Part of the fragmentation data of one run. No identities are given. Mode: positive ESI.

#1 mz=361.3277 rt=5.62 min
315.191 100
317.212 81
239.180 57
345.252 53
199.151 52
283.170 51
179.070 49
281.088 49
346.247 49
136.117 48
214.046 47
300.907 47
133.100 46
257.079 46

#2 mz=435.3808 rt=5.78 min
233.116 100
261.157 93
347.185 89
418.278 57
287.192 56
371.157 52
419.290 47
433.253 45
288.201 44
154.059 43
139.039 39
359.139 39
163.152 37
413.239 37

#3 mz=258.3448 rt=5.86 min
256.301 100
217.084 55
188.035 49
191.106 48
101.063 46
195.123 46
215.948 44
52.971 40
192.089 39
227.133 39
256.265 38
170.932 38
173.119 38
194.990 38

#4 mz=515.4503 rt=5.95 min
418.742 100
513.758 68
192.942 65
512.316 65
364.730 58
493.141 58
513.335 57
107.052 56
184.900 55
209.115 55
512.695 55
363.052 54
130.040 52
231.130 52

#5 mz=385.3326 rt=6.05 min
210.092 100
267.216 75
345.179 74
187.117 72
224.878 71
383.166 68
204.947 67
235.128 67
129.096 65
199.147 65
247.092 64
275.061 62
179.079 61
191.952 61

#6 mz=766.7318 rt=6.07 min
654.922 100
720.853 95
275.048 94
80.901 92
757.845 92
340.163 81
686.413 81
133.080 75
158.968 75
632.980 75
669.339 75
698.392 75
359.222 73
434.146 71

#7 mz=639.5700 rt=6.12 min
637.373 100
226.947 97
477.314 82
97.102 75
485.254 75
145.067 73
574.240 73
487.210 68
169.083 67
507.122 67
575.156 66
131.079 64
573.425 64
551.881 63

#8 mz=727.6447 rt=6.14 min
657.258 100
292.247 97
405.276 94
661.471 89
373.112 88
718.912 84
373.239 81
669.702 81
222.083 80
363.873 80
427.293 80
605.392 80
313.223 78
725.382 78

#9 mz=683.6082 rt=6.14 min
313.269 100
313.220 96
141.058 83
569.878 70
314.277 69
582.222 69
606.837 69
247.203 68
419.225 68
564.387 66
643.503 65
125.059 63
167.108 63
357.242 63

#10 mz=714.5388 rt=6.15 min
187.145 100
220.940 98
373.219 88
646.261 82
125.061 81
371.162 81
346.790 79
369.271 77
640.468 75
405.328 74
492.209 74
347.154 72
255.209 70
552.388 70

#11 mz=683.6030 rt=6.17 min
575.847 100
546.216 95
205.011 83
372.172 82
662.367 82
336.947 80
218.067 77
680.484 77
581.121 75
645.273 75
662.510 75
246.101 74
315.178 74
485.188 72

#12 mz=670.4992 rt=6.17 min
667.405 100
670.501 85
381.061 78
355.209 75
668.886 72
105.067 69
591.000 67
649.338 67
429.073 66
506.971 66
521.294 66
313.221 64
470.323 64
332.213 60

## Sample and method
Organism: Cyanobacteria
Acquired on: maXis
Study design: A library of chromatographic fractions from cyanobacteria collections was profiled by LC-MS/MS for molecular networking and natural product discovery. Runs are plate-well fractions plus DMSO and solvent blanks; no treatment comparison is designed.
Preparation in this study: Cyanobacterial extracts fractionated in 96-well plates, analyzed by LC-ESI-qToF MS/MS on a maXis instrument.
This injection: method: LC-ESI-qToF MS/MS, maXis
Project: Cyanobacteria
